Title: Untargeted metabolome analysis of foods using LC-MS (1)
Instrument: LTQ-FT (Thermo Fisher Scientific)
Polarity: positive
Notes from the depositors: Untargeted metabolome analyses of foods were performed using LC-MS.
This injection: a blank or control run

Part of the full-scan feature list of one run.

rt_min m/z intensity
86.43 789.178 5.3e3
86.43 424.948 3.5e3
86.43 313.237 2.7e3
86.46 613.788 3.6e3
86.50 789.163 4.5e3
86.50 283.263 3.6e3
86.50 424.944 2.9e3
86.53 424.954 3.8e3
86.53 253.086 3.2e3
86.53 1104.827 2.6e3
86.57 552.435 4.9e3
86.57 394.601 3.8e3
86.57 1381.016 3.6e3
86.57 920.710 3.1e3
86.57 460.365 3.1e3
86.57 502.217 2.9e3
86.57 394.592 2.8e3
86.60 332.279 6.1e3
86.60 424.957 4.0e3
86.60 460.372 2.6e3
86.64 613.794 5.3e3
86.64 394.586 3.4e3
86.64 424.939 3.2e3
86.67 552.428 3.9e3
86.70 249.206 2.5e3
86.74 613.784 4.0e3
86.74 690.502 3.8e3
86.74 789.145 3.2e3
86.77 281.247 3.5e3
86.77 253.086 3.3e3
86.77 357.245 2.9e3
86.85 346.259 6.1e3
86.85 789.202 4.8e3
86.85 311.221 3.9e3
86.85 424.962 3.5e3
86.85 1104.844 2.8e3
86.85 460.375 2.7e3
86.88 373.240 4.5e3
86.88 345.282 3.1e3
86.88 198.185 2.7e3
